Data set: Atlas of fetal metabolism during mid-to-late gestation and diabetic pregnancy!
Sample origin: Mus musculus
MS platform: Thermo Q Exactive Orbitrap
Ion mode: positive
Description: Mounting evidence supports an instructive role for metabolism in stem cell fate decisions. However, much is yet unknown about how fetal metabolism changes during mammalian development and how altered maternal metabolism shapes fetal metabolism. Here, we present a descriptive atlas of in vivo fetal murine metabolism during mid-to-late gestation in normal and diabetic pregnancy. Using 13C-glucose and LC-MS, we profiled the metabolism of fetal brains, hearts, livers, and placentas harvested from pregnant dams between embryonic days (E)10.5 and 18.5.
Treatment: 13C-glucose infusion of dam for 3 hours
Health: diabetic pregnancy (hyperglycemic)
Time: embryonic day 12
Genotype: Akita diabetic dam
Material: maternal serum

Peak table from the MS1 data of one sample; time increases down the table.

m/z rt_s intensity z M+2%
175.0911 763 3.1e5 - -
175.1780 763 2.1e5 - -
175.0870 763 8.6e4 - -
175.1832 763 4.8e4 - -
212.1029 763 2.7e4 - -
259.0746 763 2.0e4 - -
146.9800 763 1.7e4 - -
192.1591 763 1.6e4 - -
189.1473 763 1.4e4 - -
227.2112 763 1.1e4 - -
392.2859 763 9.7e3 - -
124.0410 763 9.0e3 - -
184.1330 763 8.6e3 - -
104.0707 766 3.2e5 - -
175.0596 766 1.4e5 - -
175.1350 766 1.1e5 - -
212.1278 766 4.4e4 - -
212.1774 766 4.1e4 - -
897.8300 766 2.7e4 2 -
186.1484 766 2.7e4 - -
243.1366 766 2.6e4 - -
212.1167 766 1.7e4 - -
142.0860 766 1.7e4 - -
231.1157 766 1.6e4 - -
186.1065 766 1.1e4 - -
117.0659 766 1.0e4 - -
191.1101 766 9.5e3 - -
270.1803 766 8.9e3 - -
115.0866 766 8.9e3 - -
175.1037 770 7.3e4 - -
214.0985 770 4.1e4 - -
391.9592 770 2.1e4 - -
176.9611 770 1.2e4 - -
244.1898 770 1.0e4 - -
238.1792 770 8.2e3 - -
167.1063 770 7.9e3 - -
235.1168 773 7.1e3 - -
353.0255 773 7.1e3 - -
244.9320 777 1.3e4 - -
189.1221 777 1.3e4 - -
101.0712 777 8.3e3 - -
212.0678 777 5.7e3 - -
134.0808 777 5.7e3 - -
189.1615 780 4.6e4 - -
189.1244 780 3.2e4 - -
189.2045 780 3.1e4 - -
309.0926 780 7.9e3 - -
302.9157 780 7.4e3 - -
190.1313 784 6.4e4 - -
211.1161 784 5.4e4 - -
144.1128 784 2.8e4 - -
313.9822 784 2.0e4 - -
400.2218 784 1.4e4 - -
233.0979 784 1.3e4 - -
233.1236 784 9.0e3 - -
202.1067 784 6.3e3 - -
146.1172 784 6.0e3 - -
118.0506 784 5.9e3 - -
138.0547 784 5.7e3 - -
111.1169 784 5.2e3 - -
346.0191 784 5.2e3 - -
215.0156 787 6.1e4 - -
189.1066 787 4.2e4 - -
189.0641 787 3.4e4 - -
203.0061 787 2.5e4 - -
396.9147 787 2.0e4 - -
189.2014 787 2.0e4 - -
318.9376 787 1.7e4 - -
189.1650 787 1.6e4 - -
189.0987 787 1.2e4 - -
295.9720 787 9.0e3 - -
172.1076 787 8.6e3 - -
266.9139 787 7.0e3 - -
204.1591 787 6.4e3 - -
246.9213 787 6.3e3 - -
198.1231 787 5.9e3 - -
232.1175 787 5.2e3 - -
142.9478 790 8.6e4 - -
212.0620 790 4.3e4 - -
322.9090 790 2.1e4 - -
400.8857 790 1.9e4 - -
198.9429 790 1.1e4 - -
300.9274 790 7.3e3 - -
324.8977 790 7.1e3 - -
142.1224 790 6.9e3 - -
201.1118 790 6.6e3 - -
262.9429 790 6.5e3 - -
151.0863 790 6.2e3 - -
280.9342 790 6.2e3 - -
399.8897 790 5.3e3 - -
81.0175 790 5.1e3 - -
392.9588 790 5.0e3 - -
144.9818 794 3.7e4 - -
321.9122 794 6.7e3 - -
118.0519 794 6.2e3 - -
181.1218 794 5.4e3 - -
171.0531 794 5.0e3 - -
212.0904 797 6.9e4 - -
212.1367 797 1.2e4 - -
157.0968 797 8.7e3 - -
114.0550 797 7.9e3 - -
240.9243 797 6.4e3 - -
163.0749 797 5.9e3 - -
217.0225 797 5.2e3 - -
262.9062 797 5.1e3 - -
216.1590 797 5.1e3 - -
216.0187 801 1.0e4 - -
134.0446 801 7.9e3 - -
112.0758 801 6.4e3 - -
200.1641 801 5.4e3 - -
126.0546 801 5.2e3 - -
174.1486 801 5.1e3 - -
202.1434 804 8.6e3 - -
312.9857 804 5.5e3 - -
395.9185 804 4.9e3 - -
422.8669 804 4.5e3 - -
257.1490 808 1.3e4 - -
158.9216 808 1.1e4 - -
212.0742 812 1.1e4 - -
104.0426 812 7.6e3 - -
212.1638 812 5.2e3 - -
218.9480 812 5.1e3 - -
212.0579 819 2.9e4 - -
320.9264 822 7.4e3 - -
209.0727 822 4.7e3 - -
415.2097 822 4.1e3 - -
257.9320 826 2.9e5 - -
262.8874 826 9.1e4 - -
279.9139 826 5.2e4 - -
284.8692 826 4.5e4 - -
325.8956 826 1.1e4 - -
300.8429 826 9.2e3 - -
278.8611 826 7.8e3 - -
244.1170 826 7.1e3 - -
469.0191 826 6.8e3 - -
200.2006 826 6.8e3 - -
104.0593 826 6.1e3 - -
186.9115 826 5.6e3 - -
284.2938 826 5.2e3 - -
206.1020 826 5.0e3 - -
249.1953 826 4.6e3 - -
274.9584 829 8.7e4 - -
434.8905 829 2.1e4 - -
306.8510 829 1.2e4 - -
417.8637 829 1.2e4 - -
230.9897 829 6.9e3 - -
439.8455 829 6.6e3 - -
473.9744 829 6.6e3 - -
497.8862 829 5.7e3 - -
171.1201 829 5.3e3 - -
286.2002 829 5.2e3 - -
139.0750 829 4.8e3 - -
242.1571 829 4.4e3 - -
122.0964 829 4.2e3 - -
315.0787 833 1.3e5 1 -
76.0398 833 4.9e4 - -
315.1573 833 2.7e4 - -
212.1084 833 1.2e4 - -
212.0777 833 7.7e3 - -
91.0540 833 4.6e3 - -
176.0916 836 1.4e4 - -
342.2010 836 9.8e3 - -
173.0805 836 8.6e3 - -
201.1230 836 5.9e3 - -
337.8978 840 1.8e5 - -
354.9244 840 1.2e5 - -
342.8532 840 4.6e4 - -
359.8797 840 4.5e4 - -
364.8350 840 3.7e4 - -
212.1755 840 3.4e4 - -
136.0424 840 8.1e3 - -
405.8490 840 5.9e3 - -
104.0990 840 5.5e3 - -
382.1990 840 5.4e3 - -
386.8168 843 1.1e4 - -
148.0601 843 1.0e4 - -
246.1328 843 1.0e4 - -
225.1225 843 5.2e3 - -
164.1359 843 5.1e3 - -
281.2658 843 4.8e3 - -
200.1640 843 4.8e3 - -
129.1272 847 5.0e3 - -
188.0914 847 4.8e3 - -
212.0110 850 4.1e4 - -
162.0757 850 2.2e4 - -
173.1165 850 7.9e3 - -
274.2729 850 6.0e3 - -
427.9307 850 5.6e3 - -
187.1323 850 5.6e3 - -
230.1743 850 4.2e3 - -
118.1203 854 5.3e3 - -
212.0585 857 3.1e4 - -
212.1783 857 2.7e4 - -
280.9828 857 9.8e3 - -
215.1019 857 5.2e3 - -
149.0595 857 5.2e3 - -
177.0857 857 4.8e3 - -
171.1724 861 5.7e3 - -
117.0910 861 5.6e3 - -
274.9303 861 5.6e3 - -
330.2010 861 4.2e3 - -
220.9246 864 2.2e4 - -
196.0801 864 9.2e3 - -
118.1003 864 6.1e3 - -
300.2007 864 5.5e3 - -
81.0174 864 5.2e3 - -
165.0672 868 1.2e4 - -
212.1114 868 9.5e3 - -
354.0346 868 7.6e3 - -
224.1277 868 6.9e3 - -
104.0824 868 5.8e3 - -
212.0617 871 4.3e4 - -
261.1201 871 3.8e4 - -
275.0901 871 1.5e4 - -
355.9436 871 6.4e3 - -
161.0918 871 5.1e3 - -
331.0010 871 4.5e3 - -
201.9723 875 1.2e4 - -
118.0726 875 6.5e3 - -
143.0481 875 5.4e3 - -
212.0140 879 3.4e4 - -
257.1517 879 1.8e4 - -
221.0164 879 1.2e4 - -
432.8860 879 1.0e4 - -
313.9327 879 5.4e3 - -
212.0862 882 3.4e4 - -
166.0641 882 1.7e4 - -
274.0561 882 1.4e4 - -
454.8678 882 1.0e4 - -
180.0614 882 8.7e3 - -
171.0883 882 6.6e3 - -
274.1752 882 6.5e3 - -
157.0856 882 6.3e3 - -
189.1131 882 5.3e3 - -
177.9932 886 8.6e3 - -
197.1531 886 5.5e3 - -
196.1174 886 5.4e3 - -
111.1170 886 4.9e3 - -
204.1170 886 3.8e3 - -
212.1048 889 2.9e4 - -
275.9773 889 8.5e3 - -
118.0906 889 4.4e3 - -
212.0115 893 3.7e4 - -
223.9538 893 1.2e4 - -
331.9430 893 7.6e3 - -
137.9800 893 6.4e3 - -
377.9240 893 6.1e3 - -
414.8754 893 5.6e3 - -
241.0851 893 4.3e3 - -
233.9670 896 1.7e4 - -
256.9826 896 1.0e4 - -
242.9986 896 9.2e3 - -
123.0402 900 7.2e4 - -
179.0273 900 7.9e3 - -
247.9822 900 6.8e3 - -
253.9664 900 4.8e3 - -
213.1842 900 4.6e3 - -
131.1065 900 3.9e3 - -
284.1958 903 1.4e4 - -
311.9438 903 9.8e3 - -
294.0242 903 8.8e3 - -
545.9970 903 8.6e3 - -
313.9538 903 6.9e3 - -
334.9601 903 5.4e3 - -
150.0263 903 5.3e3 - -
141.0506 907 3.4e4 - -
346.9808 907 3.3e4 1 -
370.9808 907 1.8e4 - -
403.9366 907 7.3e3 - -
194.0977 907 7.0e3 - -
437.9234 907 7.0e3 - -
325.9594 907 5.6e3 - -
235.9771 907 5.2e3 - -
226.0971 907 4.8e3 - -
195.9768 907 4.4e3 - -
164.0665 910 1.1e5 - -
122.0811 910 4.7e4 - -
212.1294 910 3.9e4 - -
122.0062 910 3.7e4 1 -
198.0005 910 3.5e4 - -
250.9934 910 3.4e4 - -
257.1521 910 2.5e4 - -
277.0940 910 9.2e3 - -
216.0475 910 8.8e3 - -
142.9383 910 5.3e3 - -
352.9703 914 7.9e3 - -
212.1204 914 6.8e3 - -
229.1537 914 5.8e3 - -
308.9988 914 5.3e3 - -
116.1070 914 4.2e3 - -
373.9438 917 1.6e4 - -
277.9566 917 1.4e4 - -
240.0473 917 8.3e3 - -
223.9795 917 6.3e3 - -
242.1571 917 5.4e3 - -
164.1359 917 4.5e3 - -
204.1592 917 4.5e3 - -
375.9361 921 2.7e4 - -
251.9774 921 2.4e4 - -
174.0005 921 1.8e4 - -
257.9666 921 9.3e3 - -
136.9459 921 6.0e3 - -
434.8656 921 5.1e3 - -
180.0024 921 4.9e3 - -
139.0751 921 4.6e3 - -
91.0540 921 4.3e3 - -
193.0944 924 7.5e4 - -
274.9932 924 3.3e4 - -
452.8791 924 1.6e4 - -
212.0806 924 1.3e4 - -
269.0037 924 1.1e4 - -
199.9958 924 9.9e3 - -
199.9795 924 7.0e3 - -
209.0683 928 4.4e4 - -
351.9362 928 3.9e4 1 -
297.9592 928 3.8e4 - -
212.1261 928 3.5e4 - -
212.0582 928 3.0e4 - -
173.0165 928 1.7e4 - -
163.0325 928 1.5e4 - -
264.1585 928 6.5e3 - -
156.0024 928 6.2e3 - -
155.9898 928 6.2e3 - -
135.0802 928 6.1e3 - -
218.9355 928 5.8e3 - -
124.0038 928 5.3e3 - -
188.0914 928 5.2e3 - -
450.0090 928 5.1e3 - -
390.8757 928 4.9e3 - -
143.0393 931 1.3e5 - -
197.0164 931 6.7e4 - -
273.9592 931 5.2e4 - -
378.8992 931 2.1e4 - -
274.9430 931 1.8e4 - -
158.1648 931 1.1e4 - -
120.0236 931 1.1e4 - -
438.8390 931 1.1e4 - -
437.8976 931 6.0e3 - -
203.0522 935 2.9e4 1 -
212.1051 935 2.4e4 - -
219.0261 935 6.7e3 - -
145.0968 935 6.3e3 - -
161.9984 935 5.3e3 - -
200.1640 935 4.7e3 - -
219.9823 938 3.7e4 - -
374.9021 938 3.3e4 1 -
212.1779 938 3.2e4 - -
476.8507 938 6.5e3 - -
220.1771 938 5.0e3 - -
202.0681 942 5.4e4 1 -
212.0135 942 4.3e4 - -
418.8917 942 2.9e4 1 -
213.0938 942 1.9e4 - -
140.9587 942 8.4e3 - -
536.8612 942 8.0e3 - -
118.0523 942 7.0e3 - -
252.0482 942 6.3e3 - -
102.0131 942 6.0e3 - -
335.1564 942 5.4e3 - -
298.9587 942 5.1e3 - -
299.9556 942 4.7e3 - -
212.0903 945 3.9e4 - -
126.0524 945 2.1e4 - -
300.9219 945 1.2e4 - -
208.0885 945 8.4e3 - -
384.9041 945 8.4e3 - -
458.8845 945 7.6e3 - -
177.0542 945 7.3e3 - -
251.0538 945 7.3e3 - -
121.9730 945 6.2e3 - -
538.8379 945 5.9e3 - -
204.1592 945 4.4e3 - -
195.9824 949 2.6e4 - -
180.9036 949 9.1e3 - -
236.1119 949 5.1e3 - -
143.0699 949 4.8e3 - -
202.9175 953 1.1e4 - -
146.9252 953 8.2e3 - -
242.9063 953 7.2e3 - -
84.0448 953 4.4e3 - -
250.0502 956 8.6e4 - -
296.9251 956 3.2e4 - -
340.9146 956 2.3e4 - -
142.0262 956 1.3e4 - -
378.8730 956 1.2e4 - -
218.0419 956 1.0e4 - -
117.0699 956 1.0e4 - -
222.9203 956 9.9e3 - -
272.0321 956 5.8e3 - -
246.9223 956 5.5e3 - -
240.9180 956 5.3e3 - -
119.0396 960 7.0e4 - -
120.9722 960 4.5e4 - -
422.8631 960 1.5e4 - -
196.9664 960 1.1e4 - -
162.0703 960 9.9e3 - -
215.0759 960 8.0e3 - -
160.9010 960 7.5e3 - -
178.9683 960 7.4e3 - -
222.9457 960 6.7e3 - -
